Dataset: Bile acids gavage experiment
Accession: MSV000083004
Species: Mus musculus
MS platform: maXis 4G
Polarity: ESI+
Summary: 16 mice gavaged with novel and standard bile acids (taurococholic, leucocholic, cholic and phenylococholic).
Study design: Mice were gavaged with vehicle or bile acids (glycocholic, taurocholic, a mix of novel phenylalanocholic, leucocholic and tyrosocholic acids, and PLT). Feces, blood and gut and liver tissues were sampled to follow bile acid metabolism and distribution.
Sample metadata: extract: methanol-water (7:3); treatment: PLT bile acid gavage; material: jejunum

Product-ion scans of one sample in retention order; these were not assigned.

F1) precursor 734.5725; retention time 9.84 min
Mass	rel_int
554.5125	100
282.2785	75
555.5128	37
572.5220	37
184.0747	36
264.2666	30
300.2866	27
283.2814	19
536.5005	18
573.5221	16
265.2540	14
272.2560	11
318.2962	8
301.2907	8

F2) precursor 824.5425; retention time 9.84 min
Mass	rel_int
756.5538	100
757.5657	39
758.5504	11
184.0775	10
778.5315	7
277.1409	5
822.4974	4
270.9826	4
340.2875	4
221.1559	4
757.3611	4
759.5629	4
779.5588	4
363.9583	3

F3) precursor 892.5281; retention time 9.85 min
Mass	rel_int
756.5594	100
757.5612	47
758.5621	13
756.4856	8
822.4808	8
184.0787	8
311.1839	6
200.9471	6
403.2305	6
646.4745	6
162.0547	5
295.1797	5
329.1650	5
392.9284	5

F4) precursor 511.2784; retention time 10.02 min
Mass	rel_int
142.9413	100
256.2706	18
283.2604	14
170.9794	10
237.1121	8
249.1925	8
195.1020	6
321.1288	6
88.0797	6
175.1127	6
131.0597	6
313.1456	5
509.2646	5
90.9741	5

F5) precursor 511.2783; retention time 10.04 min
Mass	rel_int
142.9408	100
465.2380	13
283.2634	11
221.1111	8
511.2757	7
256.2754	7
299.0842	7
135.0101	6
257.2670	6
205.0446	6
307.1366	6
223.1228	6
110.1068	6
337.1179	6

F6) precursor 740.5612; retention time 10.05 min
Mass	rel_int
740.5648	100
351.1792	9
543.8361	8
135.0086	7
226.9553	7
232.9070	7
244.9843	6
321.1324	6
385.1804	6
395.2363	6
261.1163	6
171.1111	6
323.1477	5
239.1000	5

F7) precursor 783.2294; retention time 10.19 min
Mass	rel_int
184.0733	100
232.9075	44
164.9214	22
226.9524	20
300.8950	16
142.9433	13
315.0075	10
146.9871	7
270.9819	7
599.5035	6
216.9243	6
723.5127	5
131.1076	5
194.9981	5

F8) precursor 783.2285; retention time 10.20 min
Mass	rel_int
184.0747	100
232.9095	79
164.9226	23
300.8966	20
368.8762	13
185.0735	12
213.1118	12
226.9525	12
146.9893	11
234.9068	7
193.0834	7
602.8251	7
142.9431	7
270.9919	7

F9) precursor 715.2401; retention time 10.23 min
Mass	rel_int
232.9094	100
164.9228	47
142.9429	15
202.9966	13
135.0051	12
210.9288	8
121.0684	8
511.2836	8
300.8932	7
518.4927	7
226.9558	7
264.2608	7
218.1251	7
199.0902	6

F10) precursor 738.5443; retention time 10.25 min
Mass	rel_int
738.5479	100
270.9817	10
184.0693	9
344.7928	8
249.1800	7
212.1085	7
286.0373	6
417.2052	6
314.9920	6
383.1481	6
225.1057	5
226.9525	5
326.1225	5
335.1828	5

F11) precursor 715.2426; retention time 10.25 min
Mass	rel_int
264.2690	100
232.9064	67
164.9218	55
518.4828	23
265.2707	21
142.9409	15
300.8889	13
253.2715	11
272.2556	10
247.2387	10
511.2735	9
506.4940	8
536.4898	8
137.0542	8

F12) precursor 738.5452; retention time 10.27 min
Mass	rel_int
738.5459	100
270.9731	3
184.0766	2
291.2272	2
137.0606	2
435.1976	2
135.0077	2
564.7634	2
309.1709	2
226.9458	1
199.0957	1
323.1444	1
272.1534	1
191.1284	1

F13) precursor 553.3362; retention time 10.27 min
Mass	rel_int
550.6215	100
497.2726	92
142.9403	59
551.6284	50
498.2755	29
441.2109	20
415.3073	10
179.0582	9
217.1186	7
499.2691	7
350.2195	7
151.1143	6
123.0420	6
509.2675	6

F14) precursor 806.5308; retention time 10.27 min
Mass	rel_int
738.5444	100
739.5460	42
184.0716	25
146.9827	19
740.5370	13
625.5073	7
277.1395	7
191.1220	7
749.5219	7
189.0117	7
270.9707	7
226.9557	6
351.1910	6
760.5253	6

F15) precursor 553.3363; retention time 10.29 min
Mass	rel_int
497.2755	100
550.6251	93
551.6311	72
142.9407	60
498.2772	22
441.2178	11
499.2800	9
442.2192	9
236.1583	7
381.1691	7
484.2850	7
136.0041	7
216.9291	7
124.0900	7

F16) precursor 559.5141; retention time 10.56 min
Mass	rel_int
559.5157	100
226.9483	12
162.0544	11
251.1305	11
181.0917	9
264.2692	9
219.0287	9
175.0367	8
205.0887	7
197.0795	7
240.9235	7
119.0049	6
473.3417	6
225.0238	6

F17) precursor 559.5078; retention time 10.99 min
Mass	rel_int
559.5117	100
175.0323	14
557.4387	13
501.4641	11
84.0866	10
211.0971	8
285.1405	7
158.9679	7
237.1173	7
423.1671	7
179.0749	6
285.2076	6
176.0642	6
198.1133	6

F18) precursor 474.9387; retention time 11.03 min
Mass	rel_int
135.0062	100
270.9778	30
473.3931	14
134.0205	10
132.9898	10
295.1472	9
205.0410	8
202.9878	8
200.9484	8
136.0124	7
163.0959	7
221.1136	6
134.9843	6
473.2590	6

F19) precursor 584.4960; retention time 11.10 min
Mass	rel_int
584.4987	100
135.0052	31
176.0697	12
282.2751	9
325.1610	7
311.1496	6
175.0473	5
368.3013	5
209.0817	5
102.0942	5
281.2725	4
329.3116	4
251.1025	4
383.1973	4

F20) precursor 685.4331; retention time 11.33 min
Mass	rel_int
685.4298	100
193.0784	10
197.0780	8
270.9744	8
289.1026	7
138.0680	7
413.1623	7
203.1129	6
579.2567	6
341.2081	6
135.0054	6
134.9839	6
323.1862	6
294.1344	5

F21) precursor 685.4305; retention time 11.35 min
Mass	rel_int
685.4312	100
546.4760	13
181.0834	12
349.2123	10
221.1113	9
261.1356	9
270.9721	8
137.0543	8
344.0326	7
369.1786	7
543.2008	7
135.0033	7
216.9296	6
226.9545	6

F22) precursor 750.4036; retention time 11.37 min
Mass	rel_int
709.3726	100
711.3702	50
710.3796	45
712.3721	15
226.9477	6
750.4009	3
270.9752	3
425.2575	3
713.3541	3
267.1510	2
711.2903	2
208.1053	2
134.0251	2
343.2344	2

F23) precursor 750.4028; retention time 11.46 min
Mass	rel_int
709.3776	100
711.3781	38
710.3845	33
712.3764	13
123.0434	3
237.1074	3
313.0973	3
713.3737	3
367.1795	2
257.1176	2
407.2400	2
101.0636	2
349.2122	2
226.9434	2

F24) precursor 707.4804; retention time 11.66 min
Mass	rel_int
639.4965	100
640.4978	42
641.5173	11
663.4485	7
237.1011	6
325.2126	5
551.3278	5
123.0355	4
203.0719	4
495.2682	4
247.0949	4
214.1081	3
642.7666	3
421.3122	3

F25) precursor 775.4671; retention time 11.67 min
Mass	rel_int
639.4937	100
640.4974	30
641.5076	11
158.9639	11
339.1418	7
132.9899	5
433.2575	5
642.5103	5
772.6003	5
226.9489	5
555.2728	5
227.0677	5

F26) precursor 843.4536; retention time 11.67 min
Mass	rel_int
226.9517	100
158.9670	47
90.9804	31
176.0417	5
171.0989	5
237.1128	5
228.9541	4
303.1687	4
336.9466	4
363.9239	4
465.2464	4
309.1721	4
225.0138	4
427.2350	4

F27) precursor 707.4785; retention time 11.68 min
Mass	rel_int
639.4949	100
640.4958	46
641.4985	12
325.2120	7
639.4326	5
551.3243	5
663.4543	3
439.1870	2
155.1069	2
307.1541	2
442.2614	2
607.3826	2
90.9789	2
123.0412	2

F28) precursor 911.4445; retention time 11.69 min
Mass	rel_int
226.9532	100
158.9671	17
294.9402	12
90.9786	4
639.5044	4
295.9417	3
209.0778	3
909.7769	3
640.4982	3
364.2182	2
227.9633	2
177.1157	2
195.0974	2
200.9494	2

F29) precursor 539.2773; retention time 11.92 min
Mass	rel_int
264.3234	100
265.3213	26
282.3320	23
252.3197	19
311.3521	15
393.2618	12
283.3487	10
149.1635	9
256.3165	9
193.1283	9
284.3468	8
283.3208	7
349.2558	7
205.1628	7

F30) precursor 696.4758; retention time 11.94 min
Mass	rel_int
560.5679	100
561.5687	27
135.0231	12
562.5621	10
181.1044	8
123.0617	7
237.1315	6
218.9625	6
265.2026	5
133.0053	5
395.2060	5
353.2130	5
158.9862	5
233.1673	5

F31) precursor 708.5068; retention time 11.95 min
Mass	rel_int
607.4103	100
551.3442	95
495.2800	79
663.4698	61
608.4166	52
552.3530	41
639.5214	32
664.4814	30
496.2862	20
439.2216	13
640.5114	10
609.4052	10
553.3522	8
193.0917	7

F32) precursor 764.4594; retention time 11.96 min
Mass	rel_int
226.9594	100
158.9715	71
90.9857	20
560.5058	9
186.1302	5
221.0889	5
323.1390	5
294.9597	4
137.1071	4
197.0824	4
438.2372	4
158.9465	4
345.2852	4
403.1779	4

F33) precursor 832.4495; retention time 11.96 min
Mass	rel_int
226.9592	100
158.9725	20
90.9864	12
294.9505	11
560.5178	11
173.0848	5
561.5183	5
228.9676	4
249.1564	4
213.1636	4
173.0601	4
227.9662	4
393.2098	4
362.9453	3

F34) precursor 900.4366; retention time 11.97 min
Mass	rel_int
226.9609	100
158.9713	17
237.1275	12
685.4556	7
361.3221	6
362.9436	6
560.5313	6
228.9729	6
294.9601	6
264.1376	5
293.1055	5
227.9626	5
363.2216	5
292.9790	5

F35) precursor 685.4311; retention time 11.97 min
Mass	rel_int
685.4288	100

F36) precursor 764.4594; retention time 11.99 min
Mass	rel_int
226.9506	100
158.9671	65
101.0733	25
90.9807	24
104.1099	18
560.4929	15
102.0770	9
561.4926	8
221.1119	8
664.4484	7
137.0550	7
652.2972	7
160.9624	6
103.0995	6

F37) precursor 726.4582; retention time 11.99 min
Mass	rel_int
685.4296	100
686.4326	45
687.4381	11

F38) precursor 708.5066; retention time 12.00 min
Mass	rel_int
607.3826	100
551.3209	92
663.4484	81
495.2599	59
608.3882	46
664.4497	34
552.3273	28
496.2642	15
609.4017	7
665.4511	7
553.3269	6
639.4907	4
439.1989	4
497.2721	3

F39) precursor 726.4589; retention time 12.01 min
Mass	rel_int
685.4282	100
686.4320	44
687.4348	10

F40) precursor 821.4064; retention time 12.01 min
Mass	rel_int
685.4250	100
686.4229	37
687.4276	13
688.4234	8
685.3483	7
216.9211	7
280.1577	6
158.1138	6
226.1140	6
224.9698	5
483.1151	5
165.0854	5
239.0914	4
753.0611	4

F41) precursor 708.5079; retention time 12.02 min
Mass	rel_int
607.3839	100
551.3220	93
663.4458	70
495.2607	65
608.3883	52
552.3240	28
664.4503	26
496.2625	23
439.1957	9
553.3323	8
497.2732	5
609.3931	4
665.4457	4
639.4790	4

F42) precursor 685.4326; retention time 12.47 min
Mass	rel_int
685.4306	100
615.4924	32
616.4933	22
617.4938	7
195.0970	5
683.5865	4
123.0370	4
618.4982	3
379.1608	3
179.0675	3
683.3650	3
261.1038	3
483.2582	3
369.1873	3

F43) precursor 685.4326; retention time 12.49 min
Mass	rel_int
685.4365	100
615.4943	77
616.4982	16
617.5087	12
237.1089	6
302.2061	5
327.1499	5
347.2907	5
251.1359	5
333.1305	5
123.0511	4
161.0268	4
277.1397	4
325.1571	4

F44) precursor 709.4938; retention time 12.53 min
Mass	rel_int
641.5082	100
642.5105	49
643.5092	15
351.1657	7
607.3823	7
325.2156	5
552.3384	5
551.3299	4
663.4533	4
608.4044	4
195.1018	3
377.2564	3
323.1496	3
181.0902	3

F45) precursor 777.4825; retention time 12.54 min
Mass	rel_int
641.5062	100
642.5067	63
641.4483	17
401.2000	8
643.5277	8
184.0772	7
358.1069	7
449.2146	7
335.2045	6
286.0754	6
177.1210	5
107.0437	5
251.9884	5

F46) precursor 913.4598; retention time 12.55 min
Mass	rel_int
226.9509	100
158.9615	17
294.9384	12
351.1756	5
228.9594	4
227.9603	4
226.8797	3
272.2675	3
522.3558	3
159.9783	3
275.0019	3

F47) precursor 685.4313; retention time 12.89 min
Mass	rel_int
685.4320	100
615.4977	14
616.4943	12
181.0807	8
683.6246	7
123.0436	7
295.1436	7
223.0971	7
343.1724	6
377.2220	5
207.1188	5
281.1337	4
294.9339	4
138.0745	4

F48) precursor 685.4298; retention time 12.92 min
Mass	rel_int
685.4348	100
615.5139	11
616.4895	11
439.1865	8
265.1918	7
237.0911	7
221.0472	6
134.0337	6
253.1109	6
265.1521	6
483.2801	6
279.0768	5
281.1676	5
293.1647	5

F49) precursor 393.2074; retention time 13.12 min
Mass	rel_int
393.2061	100
391.1976	17
195.0999	8
237.1064	6
223.0958	5
97.0702	5
179.1075	5
123.0828	5
173.0595	5

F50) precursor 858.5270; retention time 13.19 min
Mass	rel_int
207.9987	100
283.0180	49
284.0156	14
770.4644	11
600.4772	9
856.4935	9
674.5166	9
725.5580	8
673.5366	8
599.4874	8
288.9948	7
601.5144	7
858.5218	7
484.2952	7

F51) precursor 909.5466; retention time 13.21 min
Mass	rel_int
283.0188	100
909.5388	19
649.5033	9
284.0140	9
286.9912	6
627.5217	6
907.5437	5
650.5228	5
629.5683	4
282.9642	4
775.2082	4
146.9811	3
305.9741	3
306.9907	3

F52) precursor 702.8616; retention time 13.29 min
Mass	rel_int
226.9518	100
158.9673	16
362.9251	13
430.9109	8
184.0747	8
294.9346	6
227.9547	5
228.9603	2

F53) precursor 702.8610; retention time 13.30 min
Mass	rel_int
226.9506	100
158.9665	16
184.0751	16
362.9248	13
294.9357	7
430.9180	5
90.9806	3
227.9524	3
200.9572	3
185.0773	2

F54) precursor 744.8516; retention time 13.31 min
Mass	rel_int
200.9537	100
336.9265	70
226.9496	28
404.9148	21
472.8932	19
270.9723	13
158.9684	9
268.9582	5
184.0748	5
583.3910	4
189.0613	4
295.1445	4
146.9819	4
337.9874	4
